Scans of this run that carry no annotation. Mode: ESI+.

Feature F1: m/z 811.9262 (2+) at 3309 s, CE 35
666.6467 142
680.2502 244
680.9732 395
723.2021 115
737.1561 999
738.0401 205
788.9113 253
794.0275 85
802.6815 52
1164.5275 52
1165.6444 133
1166.5150 108
1223.5320 48

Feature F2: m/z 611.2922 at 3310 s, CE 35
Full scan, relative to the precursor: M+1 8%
195.0268 122
196.1238 75
197.2077 50
236.1369 43
237.2126 49
365.2820 48
366.2913 78
367.1862 97
368.2155 59
369.2974 72
370.3355 80
397.1946 333
398.2089 635
399.3106 832
437.3152 69
438.2581 132
448.1740 161
449.2256 700
450.2018 999
579.2977 471
594.4048 48

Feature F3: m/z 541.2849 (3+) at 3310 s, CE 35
491.3813 142
509.7501 105
525.7493 63
680.0137 51
736.5187 999
737.3681 78

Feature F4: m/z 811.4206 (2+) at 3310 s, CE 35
666.5022 140
680.2604 540
680.9872 182
723.0818 123
728.0799 72
736.7704 999
737.5060 347
788.4858 264
793.3395 49
794.0030 85
802.2020 46
995.5306 44
1065.5685 43
1066.4747 76
1164.5602 102
1165.5319 186
1166.6025 77
1221.6897 45
1222.5472 84

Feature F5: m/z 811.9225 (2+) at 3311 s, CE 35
666.3391 47
666.9416 125
679.9763 111
680.7079 497
681.4828 117
722.8148 52
723.5544 139
728.5245 77
736.7988 432
737.5031 999
738.4503 53
788.9606 292
793.7982 71
794.5046 74
995.4330 46
1066.4738 52
1067.5979 76
1164.6235 66
1165.4835 97
1166.5093 198
1167.6360 40
1223.5105 80

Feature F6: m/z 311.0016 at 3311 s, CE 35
202.9627 67
203.9749 85
205.0216 138
209.1944 57
210.2050 46
245.0893 305
246.1667 102
247.0596 561
248.1751 87
267.9150 124
268.9358 420
282.2404 158
283.0957 999

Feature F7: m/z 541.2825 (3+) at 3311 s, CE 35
491.3738 131
509.6716 106
525.7270 52
680.0596 53
736.5261 999

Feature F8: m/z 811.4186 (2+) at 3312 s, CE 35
666.3384 130
679.8026 127
680.4494 511
681.4199 45
722.7861 130
723.5007 56
728.1412 58
736.7526 999
737.5723 385
788.5093 261
793.6326 110
802.0818 58
1065.5477 50
1066.5469 62
1164.4951 78
1165.5156 198
1166.5010 48
1221.5580 51
1222.5625 94

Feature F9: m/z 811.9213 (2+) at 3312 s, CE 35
665.8076 46
666.6533 185
680.2593 310
680.9805 537
722.7319 74
723.5292 135
728.2061 52
729.1614 53
736.8712 590
737.5525 999
788.9816 316
793.7953 49
794.4869 86
802.5753 46
1066.4752 56
1067.4395 63
1164.5171 81
1165.5505 158
1166.5706 180
1167.5020 49
1222.6281 59
1223.5499 72

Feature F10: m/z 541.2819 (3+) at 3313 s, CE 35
491.3509 105
509.6782 82
525.7175 49
680.0248 51
736.5125 999

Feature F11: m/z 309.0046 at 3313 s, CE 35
176.0140 56
202.0129 109
203.0716 220
209.1104 73
210.1058 85
244.0140 89
245.0738 920
246.1587 125
265.8951 120
266.8863 329
280.0450 112
281.0368 999

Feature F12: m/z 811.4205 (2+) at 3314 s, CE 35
666.2009 160
666.9343 60
679.8344 102
680.5258 500
681.3644 52
722.9614 134
728.0161 70
736.4259 237
737.0570 999
737.9124 68
788.2957 158
789.0499 82
793.6569 97
801.9763 48
1065.5031 42
1066.5463 77
1164.4568 82
1165.5040 206
1166.5929 56
1222.4663 81

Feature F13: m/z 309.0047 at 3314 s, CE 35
174.9325 60
176.0472 50
202.0334 93
203.0582 196
209.0629 85
210.0458 107
244.0168 124
245.0391 986
246.1313 148
265.9415 145
266.9195 396
279.9852 118
281.0285 999

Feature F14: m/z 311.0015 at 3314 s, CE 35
203.0093 71
204.0475 90
204.9953 122
209.1454 59
210.1424 64
245.0676 307
246.0237 90
247.0429 651
248.1144 81
268.0101 161
269.0288 428
281.9250 116
282.9688 999

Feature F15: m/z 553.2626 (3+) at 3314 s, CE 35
425.8131 278
451.4719 276
457.0884 178
460.7501 124
466.2466 85
468.2517 185
481.1821 120
481.8623 113
489.9167 111
490.8009 77
498.3785 117
519.8961 145
527.9628 163
529.0849 92
531.9705 88
533.3769 217
536.3361 120
538.3921 183
541.7258 411
542.6036 99
575.4641 347
583.1866 101
621.8987 271
622.7960 109
630.5031 96
631.9455 656
668.0455 109
676.5056 292
681.6968 168
682.4881 164
690.5176 999
691.4069 136
701.4822 273
733.0063 223
747.0363 160
821.2200 94

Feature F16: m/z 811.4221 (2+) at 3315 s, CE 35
666.1683 88
666.9470 54
680.2024 481
680.9401 146
723.0746 179
728.5486 43
736.4439 228
737.0648 999
738.0180 62
788.5733 295
793.3989 54
794.1257 64
802.2496 58
995.4285 45
1065.4685 43
1066.5305 64
1164.5458 97
1165.5315 173
1166.4281 56
1222.5432 58

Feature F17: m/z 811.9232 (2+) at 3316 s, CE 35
666.5546 201
679.7885 93
680.6594 705
681.4269 111
723.1395 232
728.4718 51
736.9211 643
737.5361 999
788.9282 287
793.9730 88
1065.4873 46
1066.5044 67
1067.4060 76
1164.5066 81
1165.5889 134
1166.5209 183
1167.5852 52
1222.6500 53
1223.5435 98

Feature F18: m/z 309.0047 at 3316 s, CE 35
174.9970 45
176.0783 45
201.9750 104
202.9849 196
209.1926 85
210.1963 78
244.2852 134
245.1046 878
246.0945 119
265.9329 113
266.9568 387
280.1690 132
281.0863 999

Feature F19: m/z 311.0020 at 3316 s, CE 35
203.0906 47
204.0864 86
205.1028 144
209.0952 43
210.1590 84
245.0481 292
246.1541 135
247.0580 515
248.1182 71
267.9546 151
269.0400 360
282.1509 120
282.9894 999

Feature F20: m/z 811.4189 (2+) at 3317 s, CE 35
665.9888 42
666.5976 111
680.2514 475
680.9478 149
722.8324 118
723.5373 43
728.1841 49
736.7916 999
737.4520 317
788.4385 221
793.6586 89
1066.4325 80
1164.6375 77
1165.5621 154
1166.5491 73
1222.6511 89

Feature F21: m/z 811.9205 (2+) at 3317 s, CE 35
666.9597 113
680.1519 167
680.8929 352
723.5412 71
728.4071 45
737.1605 999
738.0634 150
789.0401 170
793.8651 72
794.6210 43
802.7126 47
1066.5538 55
1165.4988 102
1166.4768 141
1223.4618 50

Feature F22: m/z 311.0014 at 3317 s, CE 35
203.0555 80
204.0129 70
205.0862 135
209.0979 53
210.0742 58
212.1646 40
245.0861 286
246.0924 96
247.0613 586
248.0364 73
267.9380 121
268.9904 419
282.0835 126
283.1136 999

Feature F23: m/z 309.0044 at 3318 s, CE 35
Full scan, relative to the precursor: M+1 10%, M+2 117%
175.0491 53
176.0900 67
201.9533 98
202.9895 189
209.1954 100
210.1595 84
244.0606 135
245.0414 820
245.9881 109
265.9339 127
266.9114 356
280.0057 115
281.0014 999

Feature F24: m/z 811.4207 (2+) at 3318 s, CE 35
666.1576 156
666.8568 48
680.3774 644
722.9872 197
736.7938 999
737.4807 330
788.3281 160
789.0441 80
793.6740 102
995.5418 49
1065.5029 40
1066.4968 80
1164.4686 80
1165.5303 189
1166.5204 57
1222.5513 80

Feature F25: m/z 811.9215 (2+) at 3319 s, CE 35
666.3187 65
667.1354 75
680.1697 231
680.9298 339
723.4346 130
736.6791 288
737.4398 999
788.9656 223
793.8185 40
794.5389 79
802.6163 41
1066.4426 52
1067.5249 45
1165.5035 102
1166.4990 140
1222.6108 43
1223.5544 66

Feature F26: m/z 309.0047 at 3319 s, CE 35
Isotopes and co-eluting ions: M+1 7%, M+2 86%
174.9451 60
175.9669 67
202.0365 107
203.0584 163
209.1474 83
210.1627 91
244.1523 102
245.0988 834
246.1313 131
265.9953 126
266.9952 316
280.0007 87
281.0246 999

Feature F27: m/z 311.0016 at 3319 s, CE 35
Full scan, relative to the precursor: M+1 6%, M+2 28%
202.9652 94
204.0409 97
205.0748 173
209.0785 63
210.1614 67
245.0528 307
246.0848 94
247.0847 578
248.1185 91
267.9338 114
268.9918 392
282.0063 99
282.9820 999

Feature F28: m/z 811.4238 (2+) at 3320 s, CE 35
666.2657 157
680.2613 517
680.9387 128
722.9333 155
723.6591 54
728.0690 51
736.7814 999
737.5560 336
788.5560 226
793.6826 120
802.0778 53
1065.4188 41
1066.4567 88
1164.4966 77
1165.5126 203
1166.4240 53
1222.4381 82

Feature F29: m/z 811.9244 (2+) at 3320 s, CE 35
666.2715 82
667.0328 108
679.9479 110
680.7284 512
681.4462 131
722.8541 47
723.6259 145
728.1294 45
729.0097 70
736.7716 498
737.4949 999
788.8771 216
789.4824 83
793.8825 81
794.5727 81
1066.5735 75
1067.5446 48
1164.5166 54
1165.6089 123
1166.5461 180
1167.4910 42
1222.6326 49
1223.5747 77

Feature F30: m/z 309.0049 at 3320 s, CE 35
176.0981 55
202.0200 107
203.0694 175
209.0599 76
210.1609 100
244.1098 124
245.0135 813
246.1306 148
265.9383 121
266.9422 346
279.9595 82
280.9954 999

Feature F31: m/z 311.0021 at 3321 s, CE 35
203.0362 51
204.0205 87
205.0946 156
208.9919 52
210.1033 56
245.0540 332
246.1685 116
247.0503 596
248.1486 82
267.9483 132
268.9212 456
282.1138 117
282.9961 999

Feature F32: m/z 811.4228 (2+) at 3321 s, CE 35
665.9698 63
666.6453 154
680.2744 454
680.9751 141
722.8468 123
723.5081 50
728.2003 86
736.8035 999
737.4551 322
788.3211 145
789.0756 91
793.5930 114
995.4525 47
1065.3499 42
1066.4084 60
1164.6110 111
1165.5609 165
1166.4478 61
1221.5654 41
1222.5720 66

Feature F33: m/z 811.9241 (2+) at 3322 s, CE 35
666.6360 150
680.2387 226
680.9976 430
723.3301 129
728.6213 65
736.7910 401
737.4614 999
788.8090 245
789.5280 75
794.0740 135
795.0466 41
1066.4618 59
1067.4875 48
1164.4172 54
1165.4575 123
1166.5120 160
1167.4763 53
1222.5035 51
1223.5695 94

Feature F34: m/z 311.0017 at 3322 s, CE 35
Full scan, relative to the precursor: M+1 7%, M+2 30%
203.0840 63
204.0169 65
204.9911 139
209.0998 49
210.1732 67
245.0691 281
246.0858 111
247.0642 595
248.1078 103
267.8459 109
268.9449 352
282.2498 154
283.0379 999

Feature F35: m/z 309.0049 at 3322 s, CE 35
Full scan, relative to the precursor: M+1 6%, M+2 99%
174.9951 48
176.0626 51
181.1394 46
201.9562 106
203.0704 199
209.1292 64
210.0758 92
244.0735 119
245.0630 982
246.1335 133
265.9172 137
266.9910 415
280.1611 137
280.9899 999

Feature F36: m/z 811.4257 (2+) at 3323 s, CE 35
666.2438 124
667.1494 44
680.3975 705
722.9952 153
728.0508 52
736.7891 999
737.4700 346
788.4520 168
793.6685 109
802.0369 50
995.4745 42
1065.4954 51
1066.5475 83
1164.5020 103
1165.5295 190
1166.4963 67
1221.8191 57
1222.5422 77

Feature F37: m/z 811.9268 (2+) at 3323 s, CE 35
666.0839 69
666.9825 115
680.1839 228
680.9699 485
722.7809 60
723.5050 160
728.3971 74
737.1210 999
737.9890 231
788.7871 229
789.5483 62
794.2009 121
1066.3727 64
1067.4719 42
1164.5303 63
1165.5159 100
1166.5396 129
1223.4471 66

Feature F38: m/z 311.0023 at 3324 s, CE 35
178.0641 47
201.9898 45
203.0623 62
204.0988 72
204.9698 174
209.1101 52
210.1458 64
245.0075 342
246.1095 94
247.0426 606
248.1094 76
268.0307 153
269.0316 334
282.0165 109
283.0115 999

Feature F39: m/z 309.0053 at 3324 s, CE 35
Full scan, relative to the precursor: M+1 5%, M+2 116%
175.0222 45
176.1355 60
202.0359 102
202.9913 198
209.1184 92
210.1788 107
244.1686 101
245.0899 864
246.1159 109
265.9386 126
266.9728 389
280.0533 106
281.0621 999

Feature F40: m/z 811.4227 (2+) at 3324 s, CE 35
666.3027 130
680.2919 605
681.0414 140
722.7338 161
723.5457 46
727.8368 55
736.7495 999
737.4451 328
788.2919 118
788.9479 116
793.7748 60
801.8748 41
1066.3887 86
1164.6409 83
1165.5945 193
1166.6444 58
1222.5403 85

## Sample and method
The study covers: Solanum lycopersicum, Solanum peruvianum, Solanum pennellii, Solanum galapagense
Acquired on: LTQ-FT (Thermo Fisher Scientific)
Run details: cultivar: LA0372; tissue: fruit; organism: Solanum peruvianum
Data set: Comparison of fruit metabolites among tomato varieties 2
